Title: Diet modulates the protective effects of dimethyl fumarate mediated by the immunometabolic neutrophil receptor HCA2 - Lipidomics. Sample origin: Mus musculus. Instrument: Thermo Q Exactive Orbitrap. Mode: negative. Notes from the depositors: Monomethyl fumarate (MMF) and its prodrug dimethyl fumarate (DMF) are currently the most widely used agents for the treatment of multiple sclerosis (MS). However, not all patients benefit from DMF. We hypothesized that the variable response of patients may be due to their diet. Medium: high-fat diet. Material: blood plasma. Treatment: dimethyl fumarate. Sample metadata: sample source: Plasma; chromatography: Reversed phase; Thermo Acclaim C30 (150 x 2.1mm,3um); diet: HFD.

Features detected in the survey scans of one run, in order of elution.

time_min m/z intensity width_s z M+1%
14.95 845.654 4.3e5 12 - -
14.95 1198.617 4.2e5 28 - -
14.95 664.590 4.0e5 12 - -
14.95 864.613 3.1e5 17 - -
14.95 928.628 2.4e5 26 1 51
15.01 774.603 3.5e5 17 1 43
15.01 1052.611 1.8e5 37 1 65
15.01 774.547 1.3e5 11 - -
15.01 800.618 1.2e5 22 - -
15.01 1716.296 1.1e5 14 - -
15.01 996.615 9.7e4 25 - -
15.01 1189.589 8.0e4 23 - -
15.05 638.574 7.6e5 11 1 45
15.05 1644.338 6.6e5 14 1 99
15.05 1712.325 5.5e5 14 1 103
15.05 592.568 4.8e5 11 1 42
15.05 1780.309 4.1e5 14 1 121
15.05 902.611 4.0e5 20 1 47
15.05 1848.297 3.6e5 14 1 96
15.05 863.686 3.5e5 14 1 51
15.05 1279.825 2.9e5 11 1 73
15.05 1916.285 2.6e5 14 1 96
15.05 984.626 2.2e5 35 - -
15.05 970.599 2.1e5 14 - -
15.05 1985.273 1.8e5 14 - -
15.05 769.623 1.7e5 11 - -
15.05 1038.586 1.4e5 17 - -
15.05 1622.284 9.8e4 11 - -
15.05 1029.606 9.4e4 14 - -
15.05 1229.556 8.9e4 22 1 71
15.05 734.499 8.6e4 74 - -
15.10 1618.320 7.6e5 11 1 106
15.10 1686.308 5.8e5 11 1 129
15.10 1754.295 5.2e5 14 1 114
15.10 830.674 4.6e5 11 - -
15.10 821.632 4.3e5 14 1 50
15.10 1822.281 3.7e5 14 1 114
15.10 876.684 3.4e5 14 1 47
15.10 913.668 3.2e5 14 1 49
15.10 957.608 3.2e5 17 1 45
15.10 1635.235 3.0e5 8 1 98
15.10 1890.267 2.8e5 14 1 130
15.10 1025.595 2.5e5 19 1 60
15.10 822.565 2.3e5 14 1 54
15.10 1049.641 2.3e5 14 1 54
15.10 875.689 2.1e5 14 - -
15.10 981.655 2.0e5 14 1 73
15.10 1117.627 2.0e5 14 1 58
15.10 886.656 2.0e5 35 1 63
15.10 846.681 1.8e5 11 - -
15.10 892.649 1.7e5 21 1 51
15.10 2026.242 1.5e5 11 1 118
15.10 891.617 1.5e5 14 - -
15.10 2095.230 1.4e5 14 1 63
15.10 1773.211 1.4e5 8 - -
15.10 961.619 1.2e5 16 - -
15.10 772.588 1.1e5 24 - -
15.10 943.673 9.8e4 16 - -
15.10 944.673 9.5e4 13 - -
15.10 1106.570 8.8e4 19 - -
15.10 1045.576 7.3e4 13 - -
15.10 1836.286 7.3e4 13 1 99
15.10 2041.248 7.1e4 11 - -
15.14 916.568 8.2e5 11 1 59
15.14 984.555 5.7e5 11 1 48
15.14 1239.584 5.4e5 16 1 51
15.14 1567.252 4.2e5 16 1 104
15.14 1307.572 3.4e5 20 1 60
15.14 1052.542 3.3e5 13 1 58
15.14 883.692 2.9e5 15 1 61
15.14 889.621 2.9e5 16 - -
15.14 1958.254 2.4e5 14 1 109
15.14 1120.598 2.1e5 32 1 45
15.14 1120.529 2.1e5 13 1 61
15.14 1375.559 2.0e5 22 1 74
15.14 1093.581 1.7e5 21 1 59
15.14 1161.569 1.6e5 16 1 60
15.14 1185.614 1.5e5 18 1 60
15.14 1321.588 1.4e5 18 - -
15.14 1188.517 1.2e5 10 1 81
15.14 1253.601 1.1e5 18 1 67
15.14 1097.593 1.1e5 14 - -
15.14 1011.661 1.0e5 13 - -
15.14 1079.648 9.4e4 15 - -
15.14 1256.574 9.3e4 39 - -
15.14 1297.544 9.0e4 12 1 73
15.14 1586.951 7.9e4 10 - -
15.14 1365.530 7.3e4 16 - -
15.14 1048.608 6.9e4 16 - -
15.14 1064.602 5.9e4 25 - -
15.14 997.618 5.7e4 20 - -
15.14 839.628 5.4e4 18 - -
15.19 1102.852 4.8e5 10 1 80
15.19 868.690 3.5e5 12 - -
15.19 912.633 2.8e5 17 - -
15.19 938.784 2.4e5 8 - -
15.19 1641.336 1.9e5 8 1 146
15.19 1709.318 1.7e5 8 1 124
15.19 1443.547 1.6e5 19 1 87
15.19 680.620 1.5e5 15 - -
15.19 784.621 1.5e5 17 - -
15.19 804.576 1.5e5 19 1 56
15.19 1845.295 1.5e5 10 1 97
15.19 896.679 1.4e5 20 1 63
15.19 1913.278 1.3e5 8 1 102
15.19 980.621 1.2e5 19 - -
15.19 1511.537 9.8e4 19 - -
15.19 1256.503 9.1e4 12 - -
15.19 1389.578 9.0e4 19 1 46
15.19 1981.264 9.0e4 14 1 77
15.19 726.627 8.2e4 12 - -
15.19 1324.557 7.7e4 16 - -
15.19 1010.722 7.5e4 10 - -
15.19 1579.522 5.3e4 21 - -
15.24 990.650 4.7e5 12 1 66
15.24 936.674 4.1e5 16 1 68
15.24 680.577 4.1e5 12 1 49
15.24 707.596 3.3e5 12 1 52
15.24 1058.637 1.3e5 9 - -
15.24 803.566 1.0e5 67 - -
15.24 970.571 8.9e4 9 - -
15.24 976.585 8.8e4 14 - -
15.27 1239.833 1.8e5 13 1 75
15.27 691.570 1.3e5 8 1 42
15.27 1194.832 8.0e4 8 - -
15.27 880.609 5.8e4 26 - -
15.27 1307.820 5.1e4 8 - -
15.27 922.584 3.7e4 34 - -
15.31 1185.735 6.0e4 15 - -
15.31 888.615 5.3e4 14 - -
15.31 743.610 4.9e4 10 - -
15.34 776.562 1.2e5 11 - -
15.34 994.730 1.0e5 11 1 61
15.34 824.665 7.1e4 9 - -
15.34 746.573 4.3e4 10 - -
15.41 964.634 5.8e5 12 1 47
15.41 664.591 4.8e5 12 1 50
15.41 892.569 4.6e5 12 1 46
15.41 960.556 3.4e5 12 1 48
15.41 842.675 3.0e5 12 1 48
15.41 872.582 2.5e5 12 1 48
15.41 1028.544 2.4e5 14 1 62
15.41 1032.621 2.1e5 12 1 49
15.41 1484.920 2.0e5 14 - -
15.41 1096.532 1.8e5 12 1 51
15.41 1164.519 1.6e5 9 1 47
15.41 794.608 1.4e5 11 1 50
15.41 940.571 1.3e5 9 1 46
15.41 654.562 1.3e5 10 - -
15.41 944.559 1.2e5 14 1 47
15.41 942.643 1.1e5 12 - -
15.41 912.596 1.1e5 10 - -
15.41 620.599 1.1e5 10 - -
15.41 905.685 1.0e5 7 - -
15.41 1100.608 1.0e5 10 - -
15.41 1232.504 9.7e4 9 1 50
15.41 1008.557 9.1e4 12 - -
15.41 1486.928 7.9e4 9 - -
15.41 886.617 7.7e4 10 - -
15.41 1076.544 7.5e4 14 - -
15.41 1300.491 7.2e4 9 - -
15.41 1168.596 6.5e4 10 - -
15.41 1144.529 6.0e4 12 - -
15.41 814.552 5.8e4 9 - -
15.41 1552.908 4.0e4 9 - -
15.41 798.604 3.7e4 21 - -
15.45 910.657 8.3e5 16 1 53
15.45 750.547 3.3e5 10 1 54
15.45 618.584 3.3e5 12 1 50
15.45 1076.837 3.3e5 12 1 68
15.45 968.714 2.7e5 12 1 65
15.45 890.630 2.0e5 15 1 39
15.45 978.646 1.9e5 14 1 64
15.45 765.606 1.5e5 10 - -
15.45 910.599 1.2e5 12 - -
15.45 934.617 8.6e4 12 1 61
15.45 1046.632 8.6e4 15 1 64
15.45 1036.699 7.4e4 10 - -
15.45 1070.594 5.0e4 18 - -
15.45 882.581 4.8e4 10 - -
15.45 311.202 4.1e4 81 - -
15.45 668.518 3.8e4 59 - -
15.49 866.630 4.0e5 14 1 52
15.49 814.680 3.7e5 12 1 46
15.49 894.662 3.5e5 20 1 57
15.49 915.637 1.3e5 15 - -
15.49 1483.584 8.0e4 22 - -
15.49 1738.340 7.7e4 9 1 93
15.49 850.647 7.6e4 12 - -
15.49 1003.608 7.4e4 13 - -
15.49 880.691 7.1e4 10 - -
15.49 1114.620 6.0e4 14 1 60
15.49 908.679 6.0e4 18 - -
15.49 1139.585 5.6e4 11 - -
15.49 2079.274 5.6e4 9 - -
15.49 1942.303 5.6e4 12 1 102
15.49 1874.315 5.6e4 9 1 122
15.49 962.648 5.3e4 18 - -
15.49 987.634 4.8e4 12 - -
15.49 1182.608 4.7e4 17 - -
15.49 1002.606 4.0e4 13 - -
15.49 1123.610 3.9e4 16 - -
15.49 850.562 3.8e4 46 - -
15.49 1030.637 3.8e4 16 - -
15.54 1129.628 6.5e5 16 1 65
15.54 1197.615 4.8e5 16 1 60
15.54 1333.589 2.7e5 18 1 66
15.54 1161.738 2.5e5 16 1 64
15.54 1051.610 1.2e5 16 - -
15.54 1119.596 1.2e5 18 - -
15.54 983.623 1.1e5 18 - -
15.54 1211.632 1.0e5 28 1 76
15.54 1143.645 9.7e4 29 1 70
15.54 1078.626 8.9e4 16 1 58
15.54 814.599 8.5e4 15 1 42
15.54 1146.614 7.6e4 21 - -
15.54 1183.720 6.5e4 16 1 59
15.54 1282.587 5.4e4 22 1 70
15.54 1806.325 5.2e4 11 - -
15.54 1670.359 5.0e4 12 1 119
15.54 1325.563 5.0e4 30 - -
15.54 2010.288 4.4e4 9 1 91
15.54 1241.642 4.2e4 11 - -
15.54 852.652 4.1e4 12 - -
15.54 1055.623 4.0e4 11 - -
15.54 1054.614 3.8e4 12 - -
15.57 1265.601 3.9e5 16 1 55
15.57 1401.576 2.2e5 16 1 76
15.57 1537.552 1.1e5 18 1 65
15.57 1075.658 1.1e5 31 1 58
15.57 1347.606 8.9e4 22 1 77
15.57 1187.585 8.6e4 18 - -
15.57 1391.548 7.7e4 18 - -
15.57 1010.641 7.6e4 16 - -
15.57 1323.560 7.3e4 20 - -
15.57 874.664 6.3e4 13 - -
15.57 1808.337 5.4e4 12 - -
15.57 1459.537 5.0e4 20 1 101
15.57 1350.579 4.7e4 13 - -
15.57 1393.550 4.5e4 13 - -
15.57 1673.526 4.3e4 22 1 106
15.57 1528.526 4.0e4 8 1 69
15.57 1105.669 3.8e4 12 - -
15.57 918.638 3.6e4 11 - -
15.60 1469.565 1.7e5 20 1 68
15.60 1279.619 9.5e4 22 1 70
15.60 1255.571 9.3e4 15 - -
15.60 1605.542 8.6e4 18 1 61
15.60 1214.603 7.7e4 15 1 55
15.60 1415.595 7.7e4 26 1 87
15.60 1484.585 6.0e4 16 - -
15.60 1551.570 6.0e4 18 1 57
15.60 1209.737 5.6e4 12 1 58
15.60 1486.551 4.1e4 8 - -
15.60 2080.283 3.7e4 8 - -
15.62 1187.753 1.8e5 17 1 71
15.62 944.676 4.9e4 7 - -
15.62 1619.554 4.2e4 15 - -
15.65 1496.923 5.5e5 12 1 84
15.65 1564.910 1.0e5 10 1 67
15.65 1383.875 9.5e4 9 1 64
15.65 1451.862 5.5e4 7 1 68
15.65 640.592 5.4e4 10 1 40
15.65 1632.895 4.7e4 7 1 85
15.65 1527.520 4.3e4 14 - -
15.68 864.615 2.1e5 11 1 54
15.68 792.593 1.2e5 11 1 49
15.68 842.631 5.5e4 12 - -
15.68 805.581 3.8e4 41 - -
15.71 710.634 7.2e5 12 1 44
15.71 874.598 3.3e5 12 1 54
15.71 700.605 2.1e5 16 - -
15.71 939.684 1.9e5 17 1 52
15.71 942.586 1.7e5 14 1 44
15.71 1010.573 1.5e5 11 1 48
15.71 727.624 1.2e5 14 1 46
15.71 873.703 1.1e5 16 - -
15.71 1146.549 7.0e4 12 1 61
15.71 754.660 5.2e4 8 - -
15.71 1282.523 4.7e4 9 1 51
15.71 497.140 4.7e4 81 - -
15.71 718.578 4.1e4 9 - -
15.75 664.628 7.8e5 16 1 46
15.75 886.658 6.7e5 17 1 60
15.75 871.697 6.1e5 14 - -
15.75 833.679 5.1e5 16 1 49
15.75 752.563 2.1e5 9 1 45
15.75 637.592 1.6e5 11 - -
15.75 954.646 1.3e5 16 1 57
15.75 970.732 1.2e5 11 1 56
15.75 1007.670 1.1e5 29 1 57
15.75 1078.560 8.7e4 16 1 63
15.75 726.548 7.8e4 9 - -
15.75 1022.633 7.6e4 19 1 66
15.75 591.586 7.4e4 9 - -
15.75 1039.726 7.0e4 9 1 70
15.75 811.674 6.7e4 18 - -
15.75 654.583 5.8e4 9 - -
15.75 1037.640 5.3e4 19 1 47
15.75 826.636 4.4e4 11 1 46
15.75 1214.537 4.4e4 12 - -
15.75 888.614 4.4e4 11 1 55
15.75 774.660 4.1e4 14 - -
15.75 944.718 3.8e4 8 - -
15.77 854.677 6.9e5 11 1 52
15.77 782.611 3.6e5 12 1 55
15.77 808.671 3.1e5 9 1 54
15.77 1036.757 1.7e5 11 1 64
15.77 632.601 1.5e5 11 1 55
15.77 901.666 1.1e5 18 1 51
15.77 922.660 9.2e4 9 1 48
15.77 850.599 7.7e4 12 1 46
15.77 990.751 7.0e4 9 1 72
15.77 1104.744 5.5e4 9 - -
15.77 1090.623 5.2e4 16 1 76
15.77 1158.607 4.4e4 14 1 64
15.77 627.562 4.1e4 8 - -
15.77 1038.719 3.9e4 8 - -
15.77 1105.625 3.9e4 12 - -
15.81 678.608 2.2e5 11 1 51
15.81 892.648 1.4e5 15 1 50
15.81 668.579 8.7e4 8 - -
15.81 744.595 8.1e4 15 1 42
15.81 695.598 7.3e4 8 1 40
15.81 692.623 6.7e4 19 1 46
15.81 918.588 4.4e4 11 1 48
15.81 646.618 4.2e4 16 - -
15.84 812.666 1.7e5 12 1 50
15.84 856.626 1.2e5 10 1 54
15.84 918.665 4.3e4 12 - -
15.86 816.616 3.4e5 14 1 50
15.86 874.867 4.8e4 35 - -
15.86 952.592 3.9e4 8 - -
15.89 674.589 3.4e5 12 1 48
15.89 701.608 2.7e5 12 1 42
15.89 884.603 7.1e4 14 1 54
15.89 752.605 6.0e4 10 - -
15.89 800.518 4.2e4 7 - -
15.89 923.701 3.7e4 21 - -
15.92 728.645 9.2e4 14 1 42
15.92 790.601 6.2e4 25 - -
15.92 1217.637 3.9e4 14 - -
15.95 877.704 7.0e5 14 1 58
15.95 958.685 1.9e5 12 1 56
15.95 512.801 1.7e5 12 - -
15.95 945.691 1.6e5 14 1 91
15.95 880.667 1.1e5 12 1 61
15.95 930.655 9.5e4 17 1 63
15.95 817.679 8.2e4 14 1 36
15.95 1081.667 7.0e4 14 1 72
15.95 932.794 5.5e4 9 - -
15.95 992.610 4.5e4 13 - -
15.95 1195.571 3.8e4 17 - -
16.01 890.696 6.2e5 11 1 53
16.01 652.590 2.6e5 12 1 49
16.01 971.624 2.1e5 17 1 63
16.01 794.608 2.1e5 12 1 48
16.01 1131.643 1.9e5 17 1 56
16.01 1850.314 1.9e5 11 1 94
16.01 1714.340 1.9e5 11 1 99
16.01 995.668 1.9e5 17 1 54
16.01 1782.327 1.8e5 11 1 105
16.01 1646.354 1.7e5 12 1 111
16.01 606.584 1.7e5 14 1 49
16.01 1986.286 1.7e5 11 1 83
16.01 868.690 1.3e5 12 1 59
16.01 1066.627 1.3e5 17 1 73
16.01 830.674 1.2e5 9 - -
16.01 928.684 1.2e5 17 1 30
16.01 2122.258 1.0e5 12 1 124
16.01 1221.823 9.3e4 9 1 88
16.01 796.625 9.3e4 11 - -
16.01 889.706 9.2e4 15 - -
16.01 1161.653 8.2e4 14 1 56
16.01 1026.676 7.8e4 14 - -
16.01 1094.667 7.5e4 11 - -
16.01 2190.250 7.3e4 12 1 108
16.01 1179.599 7.2e4 17 1 34
16.01 1013.680 7.1e4 15 1 82
16.01 1025.679 7.0e4 19 - -
16.01 1043.624 6.5e4 14 1 48
16.01 957.690 6.2e4 14 - -
16.01 1229.639 6.0e4 17 1 92
16.01 784.669 5.2e4 11 - -
16.01 1149.650 5.0e4 12 - -
16.01 975.637 5.0e4 14 - -
16.01 840.615 4.8e4 14 - -
16.01 669.581 4.7e4 24 - -
16.01 2113.236 4.5e4 10 - -
16.01 1433.606 4.1e4 19 1 75
16.01 938.689 4.1e4 31 - -
16.01 2136.267 4.0e4 11 1 68
16.01 1175.815 3.9e4 12 - -
16.01 1133.600 3.9e4 13 - -
16.01 776.562 3.9e4 8 - -
16.01 2326.216 3.8e4 11 - -
16.01 1201.584 3.7e4 19 - -
16.04 1253.602 7.0e5 17 1 62
16.04 1321.590 5.3e5 17 1 66
16.04 1389.577 4.2e5 17 1 69
